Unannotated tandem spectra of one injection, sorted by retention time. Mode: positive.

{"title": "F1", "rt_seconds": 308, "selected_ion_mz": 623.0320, "peaks": [[125.962, 4], [269.921, 5], [287.934, 5], [289.929, 9], [290.913, 5], [291.925, 4], [309.939, 4], [311.933, 4], [329.947, 4], [331.943, 14], [333.938, 4], [351.950, 11], [353.946, 5], [371.959, 4], [373.956, 5], [391.967, 4], [393.962, 23], [395.958, 4], [413.970, 17], [415.965, 14], [455.982, 20], [457.979, 8], [475.989, 26], [477.984, 41], [478.985, 4], [540.004, 100], [541.006, 11], [558.014, 31], [559.018, 4], [623.031, 82]]}

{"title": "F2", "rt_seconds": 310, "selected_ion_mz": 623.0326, "peaks": [[125.961, 4], [269.922, 5], [274.918, 4], [287.932, 5], [289.929, 7], [290.915, 5], [291.924, 5], [311.934, 4], [329.948, 4], [331.943, 14], [333.938, 4], [351.950, 8], [353.947, 6], [373.956, 4], [393.962, 23], [395.958, 4], [413.969, 15], [415.965, 14], [455.981, 19], [457.978, 7], [475.989, 23], [477.985, 41], [478.982, 4], [540.003, 100], [541.006, 10], [558.015, 32], [623.031, 87]]}

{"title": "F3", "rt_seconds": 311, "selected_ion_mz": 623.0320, "peaks": [[125.962, 5], [269.922, 5], [287.934, 4], [289.930, 8], [290.914, 5], [291.925, 5], [309.940, 4], [329.945, 4], [331.943, 14], [333.939, 4], [351.950, 10], [352.934, 4], [353.946, 5], [373.956, 5], [391.968, 4], [393.963, 24], [395.958, 5], [413.970, 15], [415.967, 15], [455.982, 21], [457.978, 7], [475.989, 25], [477.985, 41], [540.004, 100], [541.006, 10], [558.014, 34], [623.031, 85]]}

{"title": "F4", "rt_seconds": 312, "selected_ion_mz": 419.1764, "peaks": [[84.044, 14], [98.943, 14], [112.960, 23], [116.953, 20], [129.075, 15], [130.972, 82], [146.956, 29], [148.984, 100], [166.997, 29], [205.019, 11], [211.123, 20], [283.246, 14], [321.131, 45], [331.938, 13], [393.959, 11], [413.977, 12], [415.968, 14], [417.285, 16], [419.180, 61]]}

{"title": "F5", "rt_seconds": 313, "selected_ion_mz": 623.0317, "peaks": [[125.962, 4], [269.922, 5], [287.935, 4], [289.930, 7], [290.912, 4], [291.925, 4], [329.946, 5], [331.942, 14], [333.938, 4], [351.949, 10], [353.945, 6], [373.954, 5], [393.962, 24], [395.958, 4], [413.970, 15], [415.965, 15], [455.982, 19], [457.979, 7], [475.989, 23], [477.984, 38], [478.983, 4], [540.003, 100], [541.006, 10], [558.015, 34], [559.018, 4], [623.032, 82]]}

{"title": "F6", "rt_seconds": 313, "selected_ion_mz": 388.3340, "peaks": [[70.026, 5], [84.045, 4], [88.040, 6], [114.060, 9], [132.073, 69], [133.077, 6], [150.086, 8], [283.249, 100], [284.252, 24], [388.332, 11]]}

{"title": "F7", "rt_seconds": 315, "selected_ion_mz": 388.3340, "peaks": [[70.025, 4], [88.040, 6], [110.041, 3], [114.061, 8], [130.971, 4], [132.073, 79], [133.078, 4], [150.085, 5], [166.997, 2], [169.084, 3], [225.025, 6], [226.028, 3], [283.249, 100], [284.254, 28], [285.257, 3], [299.044, 2], [388.334, 10]]}

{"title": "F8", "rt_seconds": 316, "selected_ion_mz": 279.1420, "peaks": [[81.035, 4], [91.018, 6], [105.037, 5], [107.054, 4], [117.040, 9], [119.059, 5], [120.998, 6], [129.040, 4], [130.973, 8], [148.996, 100], [150.000, 10], [166.995, 4], [179.060, 5], [191.067, 4], [205.080, 6], [218.087, 12], [233.116, 10], [251.063, 6], [279.141, 7]]}

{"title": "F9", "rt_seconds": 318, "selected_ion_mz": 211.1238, "peaks": [[70.026, 55], [72.007, 12], [86.062, 23], [98.026, 75], [111.994, 6], [114.060, 29], [127.057, 9], [130.975, 6], [138.099, 78], [140.114, 7], [150.042, 7], [153.038, 17], [154.047, 100], [155.057, 11], [155.127, 15], [164.959, 10], [166.096, 6], [167.036, 8], [182.973, 6], [183.126, 30], [194.097, 8], [200.990, 5], [211.123, 84]]}

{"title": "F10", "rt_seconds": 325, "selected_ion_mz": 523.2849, "peaks": [[130.973, 3], [184.049, 3], [263.118, 2], [301.135, 1], [411.154, 1], [467.219, 10], [468.229, 2], [520.304, 1], [520.332, 2], [521.309, 15], [523.284, 100]]}

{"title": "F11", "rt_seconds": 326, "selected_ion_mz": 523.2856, "peaks": [[70.026, 2], [86.023, 2], [120.052, 1], [129.074, 2], [148.982, 3], [184.048, 2], [309.153, 1], [309.270, 1], [449.212, 1], [467.221, 9], [468.222, 2], [521.309, 19], [523.284, 100]]}

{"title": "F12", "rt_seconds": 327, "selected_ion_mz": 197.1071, "peaks": [[70.027, 56], [72.042, 12], [98.026, 67], [99.028, 6], [100.042, 17], [112.079, 5], [123.063, 6], [124.080, 34], [126.049, 5], [136.071, 6], [137.043, 10], [141.111, 12], [153.041, 13], [154.047, 100], [155.053, 8], [169.109, 29], [180.082, 5], [197.106, 44]]}

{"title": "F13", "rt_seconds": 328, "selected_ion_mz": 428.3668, "peaks": [[81.032, 6], [99.010, 2], [121.069, 2], [137.101, 2], [171.038, 2], [197.109, 2], [279.073, 3], [309.267, 100], [310.270, 33], [311.273, 3], [373.214, 3], [428.367, 8]]}

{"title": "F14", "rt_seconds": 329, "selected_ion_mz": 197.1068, "peaks": [[70.026, 60], [72.043, 14], [91.019, 5], [98.025, 62], [99.029, 5], [100.043, 9], [109.054, 4], [124.082, 42], [126.049, 5], [137.048, 5], [141.112, 18], [153.038, 16], [154.047, 100], [155.053, 6], [161.019, 4], [169.108, 16], [180.079, 4], [195.095, 4], [197.108, 27]]}

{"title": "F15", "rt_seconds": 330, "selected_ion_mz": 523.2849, "peaks": [[70.028, 2], [129.072, 3], [171.047, 2], [184.049, 2], [207.080, 2], [233.109, 2], [263.128, 2], [467.220, 8], [520.309, 2], [521.310, 14], [523.285, 100]]}

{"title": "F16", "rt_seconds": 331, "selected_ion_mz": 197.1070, "peaks": [[70.026, 60], [72.043, 17], [73.046, 5], [98.027, 54], [100.042, 10], [108.048, 5], [124.081, 44], [141.111, 23], [153.040, 13], [153.112, 6], [154.046, 100], [155.053, 7], [169.109, 32], [180.081, 6], [195.095, 7], [197.107, 28]]}

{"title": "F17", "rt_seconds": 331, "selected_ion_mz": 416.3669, "peaks": [[283.249, 34], [284.253, 9], [297.265, 100], [298.268, 28], [299.276, 2], [416.364, 8]]}

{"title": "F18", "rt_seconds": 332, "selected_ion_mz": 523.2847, "peaks": [[110.040, 3], [183.124, 3], [197.106, 3], [299.048, 2], [311.278, 4], [405.179, 2], [467.220, 10], [494.249, 2], [520.320, 3], [521.308, 21], [523.284, 100]]}

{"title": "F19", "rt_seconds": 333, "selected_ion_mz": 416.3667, "peaks": [[283.249, 88], [284.252, 22], [285.255, 2], [297.265, 100], [298.268, 25], [299.271, 3], [416.366, 12]]}

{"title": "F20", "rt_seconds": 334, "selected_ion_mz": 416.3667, "peaks": [[97.067, 2], [283.249, 82], [284.253, 19], [297.265, 100], [298.268, 25], [299.271, 4], [416.368, 7]]}

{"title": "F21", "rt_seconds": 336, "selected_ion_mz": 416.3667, "peaks": [[85.067, 3], [283.250, 100], [284.252, 27], [285.255, 4], [297.266, 33], [298.269, 8], [311.279, 3], [416.366, 10]]}

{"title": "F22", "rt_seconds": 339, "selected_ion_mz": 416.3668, "peaks": [[88.040, 5], [114.060, 11], [132.073, 76], [133.076, 6], [150.085, 10], [251.029, 2], [283.247, 6], [297.267, 2], [311.282, 100], [312.285, 28], [313.286, 3], [416.367, 16]]}

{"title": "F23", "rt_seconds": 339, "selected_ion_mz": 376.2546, "peaks": [[86.024, 20], [98.026, 3], [117.038, 14], [119.055, 31], [120.058, 6], [129.039, 3], [131.057, 11], [132.060, 2], [138.062, 2], [143.060, 3], [145.074, 100], [146.077, 11], [157.074, 5], [159.091, 42], [160.095, 10], [171.092, 3], [185.110, 14], [186.114, 3], [230.135, 3], [249.146, 3], [270.169, 3], [312.282, 5], [376.255, 20]]}

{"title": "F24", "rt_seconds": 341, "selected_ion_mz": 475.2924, "peaks": [[251.030, 100], [252.033, 14], [307.096, 82], [308.100, 16], [363.162, 56], [364.166, 14], [365.166, 3], [419.230, 3]]}

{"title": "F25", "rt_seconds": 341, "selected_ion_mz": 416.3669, "peaks": [[88.040, 5], [114.060, 11], [132.073, 87], [133.078, 8], [150.086, 6], [251.030, 7], [283.251, 2], [311.281, 100], [312.285, 34], [416.366, 16]]}

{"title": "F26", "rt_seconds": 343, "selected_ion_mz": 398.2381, "peaks": [[117.928, 2], [174.991, 3], [283.247, 6], [297.269, 9], [298.264, 3], [396.216, 3], [398.237, 100]]}

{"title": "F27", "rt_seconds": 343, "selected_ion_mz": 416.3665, "peaks": [[88.040, 7], [114.059, 10], [132.073, 69], [133.076, 8], [150.086, 6], [311.281, 100], [312.286, 31], [416.367, 15]]}

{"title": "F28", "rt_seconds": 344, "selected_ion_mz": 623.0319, "peaks": [[125.962, 4], [269.922, 4], [287.934, 5], [289.930, 6], [290.914, 5], [291.924, 4], [329.946, 4], [331.943, 13], [333.939, 4], [351.950, 9], [353.945, 5], [373.956, 4], [393.962, 25], [395.958, 4], [413.969, 14], [415.966, 14], [455.984, 19], [457.979, 5], [475.988, 24], [477.985, 39], [540.003, 100], [541.005, 9], [558.014, 32], [623.031, 88]]}

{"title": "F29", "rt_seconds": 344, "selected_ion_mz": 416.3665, "peaks": [[88.041, 5], [114.060, 10], [132.073, 85], [133.078, 8], [150.085, 7], [283.249, 3], [309.109, 2], [311.282, 100], [312.286, 26], [313.287, 3], [416.365, 19]]}

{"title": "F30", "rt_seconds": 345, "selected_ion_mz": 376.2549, "peaks": [[86.024, 10], [91.019, 3], [115.023, 2], [117.039, 18], [119.055, 74], [120.058, 10], [129.043, 3], [131.056, 16], [143.057, 4], [145.074, 100], [146.078, 12], [157.074, 4], [159.091, 37], [160.095, 5], [185.111, 3], [186.115, 2], [197.097, 2], [204.153, 3], [343.161, 3], [376.255, 10]]}

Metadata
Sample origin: Staphylococcus sp.
MS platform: impact HD
Run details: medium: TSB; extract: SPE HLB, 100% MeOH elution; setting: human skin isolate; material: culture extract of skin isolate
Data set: Human Skin Microbiome Isolates
Repository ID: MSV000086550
